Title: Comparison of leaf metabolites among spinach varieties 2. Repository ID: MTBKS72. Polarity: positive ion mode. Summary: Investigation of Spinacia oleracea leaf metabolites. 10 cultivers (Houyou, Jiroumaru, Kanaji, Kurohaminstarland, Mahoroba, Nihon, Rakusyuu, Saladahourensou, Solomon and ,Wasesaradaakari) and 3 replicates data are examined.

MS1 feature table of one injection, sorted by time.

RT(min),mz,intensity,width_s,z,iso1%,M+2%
39.70,1470.754,1.8e4,13,-,-,-
39.73,502.584,1.4e4,14,-,-,-
39.77,691.039,3.3e4,12,-,-,-
39.77,1138.106,2.2e4,11,-,-,-
39.77,1263.660,2.1e4,7,-,-,-
39.77,475.327,1.9e4,9,-,-,-
39.77,1138.605,1.1e4,9,-,-,-
39.80,539.581,1.4e4,32,-,-,-
39.80,327.663,1.4e4,47,-,-,-
39.80,435.251,1.3e4,25,-,-,-
39.80,677.373,1.3e4,7,-,-,-
39.83,552.813,3.1e4,18,-,-,-
39.83,425.245,2.3e4,12,-,-,-
39.85,789.743,3.2e4,13,-,-,-
39.85,1382.011,2.7e4,29,-,-,-
39.88,789.725,3.4e4,13,-,-,-
39.88,394.873,2.9e4,15,-,-,-
39.88,1105.597,2.6e4,11,-,-,-
39.88,921.340,2.4e4,13,-,-,-
39.88,502.560,2.4e4,13,-,-,-
39.88,460.680,2.2e4,24,-,-,-
39.88,368.552,2.0e4,40,-,-,-
39.88,368.545,1.6e4,17,-,-,-
39.88,1097.703,1.3e4,13,-,-,-
39.88,540.936,1.3e4,27,-,-,-
39.88,142.166,1.1e4,6,-,-,-
39.88,1361.257,1.0e4,25,-,-,-
39.93,789.756,3.4e4,20,-,-,-
39.93,394.884,3.2e4,8,-,-,-
39.93,502.578,2.3e4,6,-,-,-
39.93,460.694,2.2e4,11,-,-,-
39.98,551.352,1.8e4,17,-,-,-
39.98,378.030,1.2e4,17,-,-,-
40.01,551.854,2.0e4,13,-,-,-
40.01,215.840,1.2e4,49,-,-,-
40.07,502.593,2.1e4,9,-,-,-
40.07,425.273,1.7e4,11,-,-,-
40.10,405.458,1.2e4,81,-,-,-
40.13,541.615,2.8e4,16,-,-,-
40.13,789.767,2.6e4,25,-,-,-
40.13,1105.659,2.1e4,11,-,-,-
40.13,540.601,1.2e4,11,-,-,-
40.25,236.185,3.0e4,43,-,-,-
40.25,552.815,2.7e4,15,-,-,-
40.27,425.247,1.8e4,20,-,-,-
40.27,552.806,1.2e4,22,-,-,-
40.30,691.011,3.5e4,20,-,-,-
40.30,614.237,3.4e4,15,-,-,-
40.30,955.576,1.9e4,8,1,54,-
40.30,502.564,1.6e4,16,-,-,-
40.30,394.868,1.5e4,20,-,-,-
40.30,614.224,1.4e4,5,-,-,-
40.30,1049.558,1.3e4,11,2,100,-
40.30,690.997,1.2e4,8,-,-,-
40.33,394.889,2.4e4,21,-,-,-
40.33,359.738,1.8e4,113,-,-,-
40.33,539.615,1.6e4,45,-,-,-
40.35,502.580,2.4e4,22,-,-,-
40.35,215.844,1.1e4,22,-,-,-
40.35,154.173,1.0e4,57,-,-,-
40.38,368.551,1.1e4,20,-,-,-
40.41,552.844,1.9e4,23,-,-,-
40.41,539.606,1.5e4,44,-,-,-
40.41,614.283,1.0e4,13,-,-,-
40.44,691.024,3.0e4,12,-,-,-
40.44,1067.567,1.9e4,9,2,88,-
40.44,794.403,1.2e4,20,-,-,-
40.47,552.827,3.5e4,13,-,-,-
40.47,789.741,3.4e4,23,-,-,-
40.47,425.253,3.2e4,10,-,-,-
40.47,394.879,2.9e4,14,-,-,-
40.47,502.571,2.8e4,61,-,-,-
40.47,1105.623,2.5e4,31,-,-,-
40.47,460.692,2.5e4,22,-,-,-
40.47,541.615,2.5e4,33,-,-,-
40.47,368.556,2.3e4,46,-,-,-
40.47,215.842,1.7e4,82,-,-,-
40.47,345.519,1.6e4,10,-,-,-
40.49,614.271,2.2e4,15,-,-,-
40.49,353.269,1.8e4,9,-,-,-
40.49,789.772,1.5e4,16,-,-,-
40.49,1123.592,1.2e4,9,1,85,-
40.49,425.273,1.1e4,16,-,-,-
40.52,691.055,2.0e4,13,-,-,-
40.52,793.400,1.3e4,28,-,-,-
40.52,378.030,1.1e4,25,-,-,-
40.56,1382.030,2.2e4,19,-,-,-
40.56,551.352,1.9e4,52,-,-,-
40.56,394.894,1.2e4,18,-,-,-
40.59,539.597,1.7e4,87,-,-,-
40.59,359.732,1.6e4,62,-,-,-
40.62,599.410,3.0e4,10,1,31,-
40.65,1137.604,1.8e4,10,2,113,-
40.65,1160.657,1.8e4,19,-,-,-
40.65,1159.656,1.2e4,13,3,253,-
40.68,691.033,3.7e4,45,-,-,-
40.68,552.833,3.1e4,48,-,-,-
40.68,425.257,2.2e4,31,-,-,-
40.68,1263.659,1.9e4,8,-,-,-
40.68,677.373,1.2e4,13,-,-,-
40.68,539.578,1.0e4,35,-,-,-
40.72,637.380,1.8e4,10,-,-,-
40.72,382.030,1.5e4,17,-,-,-
40.72,269.799,1.4e4,55,-,-,-
40.72,693.345,1.4e4,8,-,-,-
40.72,596.291,1.1e4,10,-,-,-
40.75,614.238,2.3e4,10,-,-,-
40.75,552.817,2.1e4,12,-,-,-
40.75,394.869,1.9e4,8,-,-,-
40.75,612.209,1.1e4,17,-,-,-
40.75,376.033,1.1e4,26,-,-,-
40.78,693.449,1.1e4,67,-,-,-
40.81,789.710,2.9e4,7,-,-,-
40.81,236.184,2.4e4,13,-,-,-
40.81,595.288,2.2e4,17,-,-,-
40.81,541.947,1.2e4,11,-,-,-
40.84,818.412,1.1e4,11,-,-,-
40.87,394.891,3.5e4,9,-,-,-
40.87,425.266,3.1e4,17,-,-,-
40.87,502.585,2.8e4,15,-,-,-
40.87,460.705,2.4e4,24,-,-,-
40.87,368.565,2.4e4,22,-,-,-
40.87,269.804,1.9e4,64,2,31,-
40.87,215.843,1.5e4,40,-,-,-
40.87,215.844,1.4e4,23,-,-,-
40.87,179.870,1.2e4,15,-,-,-
40.90,681.406,1.3e4,13,-,-,-
40.90,817.513,1.3e4,39,-,-,-
40.90,223.555,1.1e4,62,-,-,-
40.97,614.248,3.5e4,18,-,-,-
41.00,552.830,3.1e4,17,-,-,-
41.00,541.615,2.0e4,46,-,-,-
41.00,368.353,1.0e4,7,-,-,-
41.03,394.865,2.7e4,11,-,-,-
41.03,552.796,1.5e4,15,-,-,-
41.03,345.506,1.4e4,20,-,-,-
41.06,677.375,1.1e4,8,-,-,-
41.09,1067.568,3.7e4,17,2,131,-
41.09,789.746,3.1e4,13,-,-,-
41.09,394.882,2.9e4,13,-,-,-
41.09,585.375,2.8e4,13,-,-,-
41.09,425.259,2.3e4,28,-,-,-
41.09,1011.623,2.3e4,8,-,-,-
41.09,236.184,2.2e4,28,-,-,-
41.09,368.559,2.0e4,11,-,-,-
41.09,257.661,1.8e4,11,-,-,-
41.09,599.391,1.5e4,15,-,-,-
41.09,469.355,1.2e4,28,-,-,-
41.12,997.584,2.5e4,13,-,-,-
41.12,574.359,2.0e4,9,-,-,-
41.12,553.278,1.7e4,15,-,-,-
41.12,1325.229,1.5e4,9,-,-,-
41.12,1052.621,1.2e4,15,-,-,-
41.12,532.337,1.2e4,11,-,-,-
41.15,789.727,2.9e4,13,-,-,-
41.15,465.262,2.4e4,26,-,-,-
41.15,502.557,2.3e4,50,-,-,-
41.15,537.304,2.1e4,15,-,-,-
41.15,378.031,1.4e4,43,-,-,-
41.15,376.033,1.2e4,19,-,-,-
41.18,712.051,1.6e4,7,3,135,-
41.18,382.030,1.1e4,18,-,-,-
41.21,1133.738,1.6e4,56,-,-,-
41.21,215.840,1.3e4,44,-,-,-
41.21,1109.879,1.1e4,13,-,-,-
41.24,614.223,3.7e4,7,-,-,-
41.24,552.804,3.2e4,19,-,-,-
41.24,425.237,2.4e4,22,-,-,-
41.24,921.323,2.4e4,20,-,-,-
41.24,502.550,2.3e4,7,-,-,-
41.24,460.672,2.3e4,20,-,-,-
41.24,368.539,1.8e4,9,-,-,-
41.24,614.209,1.4e4,9,-,-,-
41.24,425.229,1.3e4,7,-,-,-
41.24,359.730,1.2e4,17,-,-,-
41.27,789.715,3.2e4,40,-,-,-
41.27,1051.544,1.5e4,15,2,74,-
41.34,552.812,3.4e4,17,-,-,-
41.34,425.244,2.3e4,35,-,-,-
41.34,460.678,2.2e4,41,-,-,-
41.34,368.545,1.7e4,13,-,-,-
41.34,500.299,1.5e4,24,-,-,-
41.37,789.729,2.7e4,11,-,-,-
41.37,509.287,1.4e4,15,-,-,-
41.40,921.345,2.4e4,11,-,-,-
41.40,327.664,1.3e4,15,-,-,-
41.40,1091.540,1.1e4,26,-,-,-
41.40,368.550,1.0e4,7,-,-,-
41.43,381.036,1.9e4,103,-,-,-
41.43,215.843,1.3e4,45,-,-,-
41.43,378.031,1.2e4,11,-,-,-
41.46,382.030,1.3e4,40,-,-,-
41.49,539.578,1.0e4,24,-,-,-
41.52,789.745,2.7e4,12,-,-,-
41.52,376.033,1.1e4,39,-,-,-
41.52,1097.699,1.1e4,14,-,-,-
41.55,691.032,3.7e4,14,-,-,-
41.55,614.255,3.6e4,16,-,-,-
41.55,394.881,2.4e4,18,-,-,-
41.55,921.363,2.2e4,16,-,-,-
41.55,368.556,1.8e4,16,-,-,-
41.55,359.740,1.4e4,23,-,-,-
41.55,345.521,1.1e4,16,-,-,-
41.55,154.174,1.0e4,24,-,-,-
41.55,454.294,1.0e4,8,-,-,-
41.58,614.219,1.3e4,15,-,-,-
41.58,368.539,1.0e4,10,-,-,-
41.60,394.868,2.5e4,30,-,-,-
41.60,551.353,1.7e4,12,-,-,-
41.60,539.616,1.3e4,15,-,-,-
41.60,327.662,1.0e4,20,-,-,-
41.63,599.410,3.3e4,11,1,38,-
41.63,552.809,2.8e4,22,-,-,-
41.63,583.401,2.5e4,11,1,40,-
41.63,291.708,1.6e4,10,-,-,-
41.63,194.476,1.1e4,8,-,-,-
41.66,552.823,3.2e4,43,-,-,-
41.66,394.876,2.7e4,13,-,-,-
41.66,502.568,2.5e4,21,-,-,-
41.66,460.687,2.1e4,38,-,-,-
41.66,681.406,1.9e4,18,-,-,-
41.66,327.657,1.3e4,8,-,-,-
41.66,633.416,1.1e4,13,-,-,-
41.68,236.184,2.5e4,29,-,-,-
41.71,921.333,2.3e4,25,-,-,-
41.71,698.432,2.1e4,13,-,-,-
41.71,539.595,1.5e4,36,-,-,-
41.71,483.273,1.1e4,8,-,-,-
41.79,522.283,1.9e4,17,-,-,-
41.79,378.030,1.1e4,10,-,-,-
41.82,552.840,1.6e4,10,-,-,-
41.82,614.266,1.6e4,11,-,-,-
41.82,394.889,1.4e4,16,-,-,-
41.82,425.264,1.2e4,14,-,-,-
41.82,607.265,1.2e4,100,-,-,-
41.85,359.735,1.6e4,70,-,-,-
41.85,539.586,1.2e4,22,-,-,-
41.88,789.736,2.4e4,12,-,-,-
41.88,269.803,1.8e4,84,2,24,-
41.88,425.254,1.4e4,25,-,-,-
41.91,552.817,1.7e4,14,-,-,-
41.94,552.832,3.5e4,16,-,-,-
41.94,394.883,2.7e4,26,-,-,-
41.94,425.259,2.5e4,12,-,-,-
41.94,502.579,2.4e4,10,-,-,-
41.94,460.694,2.3e4,12,-,-,-
41.94,1382.016,2.2e4,17,-,-,-
41.94,921.367,2.0e4,19,-,-,-
41.94,368.559,1.9e4,14,-,-,-
41.94,469.354,1.5e4,31,-,-,-
41.94,345.525,1.1e4,10,-,-,-
41.97,789.750,3.4e4,17,-,-,-
41.97,539.605,1.9e4,25,-,-,-
41.97,1097.698,1.3e4,7,-,-,-
42.02,690.997,2.8e4,7,-,-,-
42.02,381.036,1.7e4,96,-,-,-
42.02,460.670,1.5e4,12,-,-,-
42.02,425.234,1.5e4,23,-,-,-
42.05,541.948,1.2e4,54,-,-,-
42.08,541.616,2.6e4,56,-,-,-
42.08,382.030,1.4e4,12,-,-,-
42.11,812.418,2.2e4,101,-,-,-
42.11,368.544,1.5e4,12,-,-,-
42.17,552.809,2.5e4,18,-,-,-
42.17,611.288,2.0e4,134,-,-,-
42.17,460.676,1.8e4,15,-,-,-
42.17,695.464,1.4e4,27,-,-,-
42.17,539.586,1.3e4,29,-,-,-
42.20,327.667,1.1e4,42,-,-,-
42.23,552.820,2.6e4,13,-,-,-
42.23,460.681,2.2e4,37,-,-,-
42.29,394.869,3.2e4,23,-,-,-
42.29,368.547,1.8e4,25,-,-,-
42.29,359.742,1.6e4,63,-,-,-
42.29,469.354,1.5e4,18,-,-,-
42.29,215.842,1.3e4,104,-,-,-
42.29,215.843,1.3e4,155,-,-,-
42.29,179.869,1.2e4,59,-,-,-
42.29,325.186,1.1e4,22,-,-,-
42.35,541.615,2.0e4,60,-,-,-
42.38,614.255,1.9e4,7,-,-,-
42.38,394.885,1.8e4,9,-,-,-
42.41,691.020,3.7e4,23,-,-,-
42.41,921.350,2.4e4,35,-,-,-
42.41,359.737,1.8e4,48,-,-,-
42.41,325.192,1.3e4,33,-,-,-
42.44,394.874,2.9e4,27,-,-,-
42.44,502.567,2.2e4,28,-,-,-
42.44,345.516,1.4e4,27,-,-,-
42.44,690.997,1.3e4,19,-,-,-
42.44,614.223,1.3e4,12,-,-,-
42.47,425.249,2.5e4,24,-,-,-
42.47,368.550,2.0e4,31,-,-,-
42.47,460.687,2.0e4,18,-,-,-
42.50,552.824,3.4e4,28,-,-,-
42.50,540.601,1.3e4,73,-,-,-
42.52,394.877,2.8e4,12,-,-,-
42.52,227.147,2.1e4,12,-,-,-
42.52,1062.564,1.3e4,12,-,-,-
42.55,1381.992,2.5e4,37,-,-,-
42.55,1037.054,1.7e4,13,2,152,-
42.55,376.034,1.2e4,37,-,-,-
42.55,327.659,1.1e4,10,-,-,-
42.58,469.354,1.5e4,58,-,-,-
42.58,345.522,1.1e4,25,-,-,-
42.58,223.554,1.1e4,30,-,-,-
42.58,151.434,1.1e4,8,-,-,-
42.61,460.695,2.3e4,8,-,-,-
42.61,425.257,2.3e4,8,-,-,-
42.61,502.576,2.1e4,17,-,-,-
42.61,368.557,1.7e4,8,-,-,-
42.64,789.734,3.0e4,45,-,-,-
42.64,1105.611,2.3e4,45,-,-,-
42.64,460.687,2.1e4,24,-,-,-
42.64,394.867,1.2e4,21,-,-,-
42.66,614.241,3.6e4,40,-,-,-
42.66,236.184,2.8e4,21,-,-,-
42.66,502.561,2.0e4,20,-,-,-
42.66,327.656,1.1e4,26,-,-,-
42.69,614.225,2.0e4,21,-,-,-
42.69,425.240,1.5e4,18,-,-,-
42.72,1097.720,1.4e4,7,-,-,-
42.72,405.207,1.3e4,115,-,-,-
42.75,551.353,1.9e4,64,-,-,-
42.78,691.026,3.7e4,12,-,-,-
42.78,394.882,2.6e4,12,-,-,-
42.78,552.833,2.4e4,22,-,-,-
42.78,269.804,2.1e4,22,-,-,-
42.78,921.356,1.8e4,10,-,-,-
42.78,539.594,1.5e4,46,-,-,-
42.78,215.841,1.3e4,47,-,-,-
42.78,539.610,1.2e4,14,-,-,-
42.78,179.869,1.1e4,43,-,-,-
42.81,539.603,1.9e4,98,-,-,-
42.81,789.706,1.6e4,7,-,-,-
42.81,154.174,1.2e4,24,-,-,-
42.84,382.030,1.0e4,26,-,-,-
42.90,691.037,3.3e4,10,-,-,-
42.92,691.049,3.6e4,13,-,-,-
42.92,480.309,3.5e4,13,-,-,-
42.92,552.843,2.7e4,17,-,-,-
42.92,693.449,1.5e4,118,-,-,-
42.95,789.767,2.6e4,15,-,-,-
42.95,691.063,2.4e4,10,-,-,-
42.95,921.377,2.2e4,10,-,-,-
42.95,425.263,1.8e4,13,-,-,-
42.95,460.701,1.7e4,20,-,-,-
42.98,1105.638,2.2e4,19,-,-,-
42.98,382.030,1.5e4,10,-,-,-
42.98,368.560,1.4e4,8,-,-,-
43.06,394.863,3.3e4,12,-,-,-
43.06,425.235,2.7e4,13,-,-,-
43.06,502.550,2.3e4,15,-,-,-
43.06,368.539,2.2e4,13,-,-,-
43.06,460.672,2.2e4,18,-,-,-
43.06,541.274,1.7e4,13,-,-,-
43.06,1128.613,1.4e4,15,1,54,-
43.06,378.030,1.2e4,15,-,-,-
43.09,1381.958,2.3e4,11,-,-,-
43.09,425.240,1.7e4,17,-,-,-
43.09,1097.704,1.4e4,13,-,-,-
43.09,215.842,1.3e4,86,-,-,-
43.09,394.856,1.0e4,10,-,-,-
43.11,236.185,2.8e4,59,-,-,-
43.11,614.205,1.7e4,6,-,-,-
43.11,539.593,1.6e4,44,-,-,-
43.11,690.979,1.5e4,13,-,-,-
43.14,552.803,3.2e4,13,-,-,-
43.14,789.706,2.5e4,12,-,-,-
43.17,614.213,2.3e4,9,-,-,-
43.17,1105.583,1.9e4,44,-,-,-
43.17,552.792,1.9e4,10,-,-,-
43.17,394.867,1.9e4,13,-,-,-
43.17,359.730,1.5e4,65,-,-,-
43.17,394.857,1.5e4,9,-,-,-
43.17,460.666,1.2e4,19,-,-,-
43.17,376.033,1.0e4,26,-,-,-
43.20,552.817,3.7e4,27,-,-,-
43.20,789.728,3.3e4,14,-,-,-
43.23,394.872,2.5e4,21,-,-,-
43.23,425.247,2.4e4,24,-,-,-
43.23,345.515,1.2e4,15,-,-,-
43.25,368.546,1.5e4,18,-,-,-
43.32,691.040,3.5e4,7,-,-,-
43.32,614.260,3.1e4,11,-,-,-
43.32,394.891,2.2e4,7,-,-,-
43.32,691.055,1.9e4,11,-,-,-
43.32,368.563,1.5e4,13,-,-,-
43.32,615.489,1.1e4,26,-,-,-
43.32,789.778,1.1e4,16,-,-,-
43.38,921.369,2.0e4,15,-,-,-
43.38,382.030,1.3e4,38,-,-,-
43.38,377.036,1.0e4,5,-,-,-
43.41,691.030,3.7e4,16,-,-,-
43.41,552.825,3.4e4,11,-,-,-
43.41,502.570,2.7e4,11,-,-,-
43.41,394.878,2.7e4,29,-,-,-
43.41,425.252,2.5e4,15,-,-,-
43.41,921.357,2.3e4,22,-,-,-
43.41,1105.619,2.2e4,27,-,-,-
